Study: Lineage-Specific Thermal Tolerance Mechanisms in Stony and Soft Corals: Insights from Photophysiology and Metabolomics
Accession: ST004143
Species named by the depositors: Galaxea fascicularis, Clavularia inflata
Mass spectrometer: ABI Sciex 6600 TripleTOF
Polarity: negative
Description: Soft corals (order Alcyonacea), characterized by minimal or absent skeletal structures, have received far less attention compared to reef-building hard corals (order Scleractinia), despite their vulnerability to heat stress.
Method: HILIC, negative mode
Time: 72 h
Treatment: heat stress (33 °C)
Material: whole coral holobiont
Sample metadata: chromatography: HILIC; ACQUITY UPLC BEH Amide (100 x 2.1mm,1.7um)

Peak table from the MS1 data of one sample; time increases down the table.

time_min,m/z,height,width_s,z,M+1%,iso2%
2.14,283.0264,3.2e3,12,-,-,-
2.14,261.0238,3.1e3,9,-,-,-
2.14,964.6854,2.7e3,4,-,-,-
2.14,299.0053,2.4e3,13,-,-,-
2.14,356.1519,2.4e3,17,-,-,-
2.15,682.2938,3.1e3,7,-,-,-
2.15,946.5348,2.7e3,12,-,-,-
2.16,622.3831,6.9e3,15,-,-,-
2.16,789.5508,6.4e3,5,-,-,-
2.16,577.3065,3.4e3,5,-,-,-
2.17,791.5667,1.6e4,5,1,63,-
2.17,155.0411,3.2e3,12,-,-,-
2.18,684.2651,3.6e4,6,1,34,12
2.18,763.5361,2.2e4,4,-,-,-
2.18,604.2587,1.3e4,8,1,30,-
2.18,936.6411,1.1e4,4,1,66,-
2.18,606.2740,1.1e4,8,-,-,-
2.18,579.2514,1.0e4,8,1,27,30
2.18,834.5791,7.8e3,8,-,-,-
2.18,627.2827,7.2e3,6,-,-,-
2.18,983.5718,6.4e3,5,-,-,-
2.18,409.2212,2.7e3,11,-,-,-
2.18,399.1903,2.5e3,10,-,-,-
2.18,269.0735,2.4e3,8,-,-,-
2.19,577.2420,2.0e4,6,1,29,-
2.19,804.5425,1.2e4,9,-,-,-
2.19,253.0940,1.0e4,10,-,-,-
2.19,628.2921,5.4e3,9,1,51,-
2.19,267.1228,4.9e3,13,-,-,-
2.19,846.6144,4.0e3,8,-,-,-
2.19,761.5225,3.8e3,3,-,-,-
2.19,1023.5642,2.7e3,6,-,-,-
2.21,541.2637,1.5e4,10,1,35,-
2.21,709.2870,5.1e3,5,-,-,-
2.21,626.2789,4.3e3,14,-,-,-
2.21,793.5764,4.2e3,10,-,-,-
2.21,908.5385,3.9e3,20,-,-,-
2.21,961.5834,2.4e3,6,-,-,-
2.22,377.2321,3.1e4,9,1,23,-
2.22,1043.5543,2.4e4,7,1,60,37
2.22,1015.5608,1.9e4,5,-,-,-
2.22,706.2850,1.6e4,4,1,34,-
2.22,955.5394,1.4e4,6,1,60,-
2.22,1003.5605,2.9e3,4,1,78,-
2.22,699.3568,2.9e3,4,-,-,-
2.22,807.4875,2.8e3,4,-,-,-
2.22,1041.5624,2.4e3,6,-,-,-
2.23,1042.5709,1.1e4,6,-,-,-
2.23,968.7179,8.7e3,6,1,55,-
2.23,147.0446,4.9e3,7,-,-,-
2.23,916.5797,4.2e3,3,-,-,-
2.23,1012.6156,3.2e3,6,1,59,-
2.23,347.1413,2.6e3,26,-,-,-
2.24,165.0552,2.8e4,10,1,14,-
2.24,543.2778,1.4e4,10,1,30,-
2.25,996.6073,7.5e3,5,-,-,-
2.25,848.5815,6.0e3,6,-,-,-
2.25,345.1178,5.9e3,6,-,-,-
2.25,849.5778,5.3e3,6,-,-,-
2.25,811.5549,5.2e3,4,-,-,-
2.25,935.5699,3.3e3,6,-,-,-
2.25,920.6412,3.0e3,3,-,-,-
2.26,880.6339,3.2e4,6,1,55,-
2.26,774.5412,2.3e4,4,1,58,-
2.26,904.5864,1.5e4,8,1,51,54
2.26,796.5614,1.1e4,4,-,-,-
2.26,924.6603,8.1e3,3,1,39,-
2.26,876.6094,7.9e3,6,1,75,-
2.26,939.5847,7.7e3,8,-,-,-
2.26,890.5874,6.3e3,3,1,67,-
2.26,148.0069,4.7e3,39,-,-,-
2.26,885.6342,4.1e3,5,1,79,-
2.26,981.6162,3.4e3,3,1,62,-
2.26,655.4882,3.2e3,5,-,-,-
2.26,967.5853,3.1e3,4,-,-,-
2.26,922.6352,2.8e3,3,-,-,-
2.26,986.6108,2.5e3,6,-,-,-
2.27,928.5892,2.0e4,4,1,45,-
2.27,942.5721,1.5e4,5,1,48,27
2.27,941.5813,1.2e4,5,-,-,-
2.27,822.5675,1.1e4,9,1,56,-
2.27,748.1509,9.1e3,4,1,27,-
2.27,983.6316,6.9e3,4,-,-,-
2.27,899.6279,6.3e3,5,-,-,-
2.27,762.5267,5.9e3,4,-,-,-
2.27,758.4953,5.2e3,5,-,-,-
2.27,922.5568,5.1e3,13,-,-,-
2.27,995.5806,5.0e3,3,-,-,-
2.27,996.6297,4.7e3,8,1,60,-
2.28,894.6170,2.6e4,6,1,55,-
2.28,837.5908,6.4e3,5,-,-,-
2.28,924.5583,6.1e3,5,-,-,-
2.28,819.5719,5.4e3,4,-,-,-
2.28,746.1408,5.0e3,4,-,-,-
2.28,926.5746,4.6e3,6,-,-,-
2.28,707.4991,4.4e3,8,-,-,-
2.28,863.5688,3.5e3,6,-,-,-
2.28,910.6136,3.2e3,6,-,-,-
2.28,709.5139,3.2e3,4,-,-,-
2.29,914.5450,2.3e4,6,1,48,-
2.29,734.5109,1.8e4,4,1,57,-
2.29,535.3011,1.5e4,14,-,-,-
2.29,720.2096,1.5e4,4,1,43,17
2.29,911.5689,1.2e4,8,-,-,-
2.29,955.5938,8.9e3,5,1,71,-
2.29,836.5729,5.9e3,8,-,-,-
2.29,953.5831,2.3e3,3,1,86,-
2.30,900.5617,1.9e4,4,1,42,-
2.30,913.5573,1.7e4,3,-,-,-
2.30,908.6010,9.7e3,10,-,-,-
2.30,896.5278,8.9e3,3,1,47,-
2.30,823.9596,6.0e3,6,1,31,-
2.30,946.5698,3.5e3,3,-,-,-
2.30,718.2004,3.4e3,3,-,-,-
2.31,788.5220,2.5e4,4,1,44,-
2.31,809.5770,1.0e4,6,-,-,-
2.31,912.5577,9.7e3,7,-,-,-
2.31,909.5703,9.5e3,6,-,-,-
2.31,926.6420,7.3e3,6,1,42,-
2.31,730.4658,4.3e3,4,1,44,-
2.31,681.4828,3.9e3,8,-,-,-
2.31,655.4789,3.7e3,12,-,-,-
2.31,708.4992,3.1e3,4,-,-,-
2.31,821.9502,2.6e3,3,-,-,-
2.32,841.5790,3.2e4,4,-,-,-
2.32,462.2967,3.0e4,15,1,28,-
2.32,465.3160,2.4e4,23,1,17,-
2.32,810.5654,1.8e4,6,1,73,-
2.32,767.5343,1.4e4,9,-,-,-
2.32,969.5895,1.4e4,6,-,-,-
2.32,968.6027,1.0e4,8,-,-,-
2.32,797.5615,7.0e3,8,-,-,-
2.32,924.6191,6.3e3,3,-,-,-
2.32,172.1055,5.7e3,16,-,-,-
2.32,916.5655,5.0e3,4,-,-,-
2.32,966.5891,4.6e3,7,-,-,-
2.32,899.6028,3.9e3,3,-,-,-
2.32,309.1315,3.4e3,13,-,-,-
2.32,982.5735,3.1e3,6,-,-,-
2.32,508.3034,2.7e3,4,-,-,-
2.33,764.5301,3.6e4,9,1,55,-
2.33,782.5337,2.5e4,6,1,42,-
2.33,792.5554,2.3e4,4,-,-,-
2.33,884.5982,9.3e3,6,1,43,-
2.33,921.5611,8.7e3,4,1,70,-
2.33,159.0293,8.4e3,5,-,-,-
2.33,641.5001,6.7e3,9,1,35,-
2.33,882.5867,6.3e3,5,-,-,-
2.33,984.5907,5.8e3,7,-,-,-
2.33,967.5702,5.4e3,5,-,-,-
2.33,239.1282,5.2e3,21,-,-,-
2.33,694.4767,4.4e3,3,1,66,-
2.33,683.5566,3.9e3,3,-,-,-
2.33,696.4936,3.0e3,4,-,-,-
2.33,907.5763,3.0e3,4,-,-,-
2.33,760.4999,2.9e3,5,-,-,-
2.33,982.5799,2.7e3,7,-,-,-
2.34,521.2854,1.5e4,9,1,27,-
2.34,762.5079,1.4e4,3,1,46,-
2.34,768.5430,1.4e4,6,1,50,20
2.34,740.5163,1.2e4,5,1,34,-
2.34,808.5807,1.2e4,5,-,-,-
2.34,872.6323,1.0e4,3,1,28,-
2.34,671.5109,1.0e4,13,1,36,-
2.34,141.0553,9.1e3,19,-,-,-
2.34,267.0714,7.7e3,9,-,-,-
2.34,354.2353,7.7e3,12,-,-,-
2.34,646.4423,7.1e3,7,1,33,-
2.34,528.3034,6.3e3,19,-,-,-
2.34,698.5125,4.8e3,4,1,52,-
2.34,355.2467,4.6e3,10,-,-,-
2.34,628.4306,4.3e3,6,-,-,-
2.34,728.5534,4.2e3,5,-,-,-
2.34,700.5219,2.6e3,4,-,-,-
2.34,450.2966,2.5e3,11,-,-,-
2.34,756.5784,2.5e3,6,-,-,-
2.34,656.4831,2.4e3,8,-,-,-
2.35,754.5015,3.1e4,4,1,43,19
2.35,736.4927,2.9e4,3,-,-,-
2.35,159.0656,6.9e3,6,-,-,-
2.35,821.5622,6.1e3,5,-,-,-
2.35,553.2658,4.8e3,16,-,-,-
2.35,734.4822,4.5e3,5,-,-,-
2.35,730.5707,3.8e3,5,-,-,-
2.35,897.5643,3.6e3,4,-,-,-
2.35,965.5387,2.5e3,6,-,-,-
2.37,766.5355,2.6e4,6,-,-,-
2.37,886.6129,9.4e3,10,-,-,-
2.37,739.5079,9.0e3,6,-,-,-
2.37,821.5708,8.0e3,4,-,-,-
2.37,753.4882,6.8e3,3,-,-,-
2.37,900.5911,6.1e3,3,-,-,-
2.37,673.4921,5.1e3,8,-,-,-
2.37,742.5327,4.2e3,4,-,-,-
2.37,848.6006,3.8e3,4,-,-,-
2.37,655.5197,3.7e3,4,-,-,-
2.37,744.5493,3.4e3,3,-,-,-
2.37,237.1120,3.2e3,10,-,-,-
2.37,479.2750,2.7e3,8,-,-,-
2.38,527.2527,3.0e4,8,1,29,8
